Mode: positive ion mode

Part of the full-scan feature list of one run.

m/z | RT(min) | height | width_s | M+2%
782.565 | 4.10 | 6.1e3 | 12 | -
784.573 | 4.10 | 6.1e3 | 3 | -
835.695 | 4.11 | 6.1e3 | 4 | -
955.074 | 4.12 | 7.4e3 | 5 | -
955.222 | 4.12 | 6.1e3 | 7 | -
835.830 | 4.12 | 6.5e3 | 5 | -
296.116 | 4.13 | 9.9e3 | 2 | -
299.110 | 4.14 | 7.4e3 | 3 | -
797.427 | 4.15 | 6.6e3 | 4 | -
911.347 | 4.15 | 6.0e3 | 4 | -
797.563 | 4.16 | 7.1e3 | 3 | -
771.075 | 4.16 | 6.6e3 | 2 | -
375.231 | 4.17 | 6.2e3 | 2 | -
368.240 | 4.18 | 6.5e3 | 2 | -
213.146 | 4.20 | 9.0e3 | 2 | -
822.782 | 4.20 | 5.7e3 | 5 | -
471.183 | 4.21 | 3.5e4 | 2 | -
844.434 | 4.22 | 2.3e4 | 2 | -
844.634 | 4.22 | 1.8e4 | 3 | -
844.232 | 4.22 | 1.7e4 | 3 | -
844.835 | 4.22 | 1.2e4 | 2 | -
266.174 | 4.23 | 9.1e3 | 2 | -
844.040 | 4.23 | 7.7e3 | 2 | -
226.178 | 4.23 | 6.9e3 | 2 | -
852.022 | 4.23 | 5.8e3 | 3 | -
479.141 | 4.27 | 3.0e4 | 3 | 93
439.160 | 4.27 | 6.4e3 | 3 | -
438.164 | 4.28 | 1.5e4 | 3 | -
202.215 | 4.29 | 1.1e4 | 2 | -
290.074 | 4.29 | 9.7e3 | 4 | -
255.942 | 4.30 | 1.0e4 | 19 | -
987.995 | 4.31 | 6.1e3 | 2 | -
353.228 | 4.31 | 7.1e3 | 3 | -
262.110 | 4.31 | 5.9e3 | 4 | -
262.236 | 4.34 | 1.5e4 | 3 | -
199.182 | 4.35 | 2.3e4 | 3 | -
504.263 | 4.38 | 2.8e4 | 2 | 7
488.294 | 4.38 | 2.5e4 | 2 | -
337.251 | 4.38 | 6.4e3 | 2 | -
243.628 | 4.38 | 5.6e3 | 2 | -
252.636 | 4.38 | 3.9e4 | 2 | -
432.308 | 4.38 | 5.7e3 | 2 | -
414.299 | 4.39 | 4.0e4 | 2 | -
246.151 | 4.40 | 3.4e4 | 4 | -
236.999 | 4.40 | 6.6e3 | 6 | -
231.907 | 4.41 | 7.5e3 | 25 | -
216.098 | 4.41 | 5.9e3 | 3 | -
181.086 | 4.42 | 1.0e4 | 3 | -
177.951 | 4.43 | 6.0e3 | 30 | -
218.148 | 4.47 | 5.7e3 | 3 | -
464.282 | 4.48 | 8.8e3 | 3 | -
538.254 | 4.48 | 6.5e3 | 4 | -
255.942 | 4.49 | 1.2e4 | 5 | -
236.999 | 4.49 | 7.2e3 | 4 | -
218.151 | 4.49 | 5.7e3 | 10 | -
198.939 | 4.51 | 1.9e4 | 2 | -
316.051 | 4.51 | 1.6e4 | 2 | -
188.917 | 4.51 | 1.5e4 | 1 | -
318.875 | 4.51 | 1.4e4 | 2 | -
151.033 | 4.51 | 1.3e4 | 2 | -
101.949 | 4.51 | 1.1e4 | 146 | -
557.218 | 4.56 | 1.0e4 | 3 | -
126.992 | 4.56 | 5.9e3 | 10 | -
287.170 | 4.60 | 7.5e3 | 3 | -
218.148 | 4.60 | 5.6e3 | 2 | -
367.132 | 4.62 | 7.1e3 | 2 | -
761.584 | 4.62 | 5.6e3 | 37 | -
367.137 | 4.63 | 6.8e3 | 3 | -
250.177 | 4.65 | 1.5e4 | 6 | -
255.942 | 4.69 | 1.3e4 | 9 | -
271.188 | 4.69 | 1.2e4 | 3 | -
365.168 | 4.70 | 6.2e3 | 3 | -
292.153 | 4.73 | 2.2e4 | 2 | -
583.261 | 4.73 | 7.7e3 | 3 | -
583.251 | 4.74 | 7.3e3 | 3 | -
147.034 | 4.74 | 5.6e3 | 110 | -
236.999 | 4.75 | 6.8e3 | 14 | -
158.027 | 4.76 | 3.3e4 | 262 | -
255.945 | 4.76 | 1.2e4 | 3 | -
156.041 | 4.76 | 1.0e4 | 262 | -
237.002 | 4.77 | 6.6e3 | 6 | -
359.287 | 4.77 | 5.6e3 | 2 | -
260.166 | 4.78 | 1.1e4 | 3 | -
208.943 | 4.79 | 7.3e3 | 106 | -
142.976 | 4.81 | 4.1e4 | 209 | -
126.991 | 4.81 | 6.0e3 | 4 | -
123.040 | 4.82 | 1.5e4 | 261 | -
353.155 | 4.83 | 6.4e3 | 3 | -
255.945 | 4.83 | 1.2e4 | 3 | -
355.262 | 4.83 | 1.1e4 | 3 | -
255.942 | 4.84 | 1.2e4 | 9 | -
309.132 | 4.86 | 1.5e4 | 3 | -
365.277 | 4.86 | 1.3e4 | 3 | -
240.232 | 4.86 | 8.4e3 | 2 | -
343.292 | 4.86 | 6.2e3 | 3 | -
130.966 | 4.87 | 3.0e4 | 146 | -
299.183 | 4.90 | 3.2e4 | 3 | -
472.301 | 4.90 | 1.7e4 | 3 | -
488.266 | 4.91 | 1.9e4 | 3 | -
432.311 | 4.91 | 1.2e4 | 3 | -
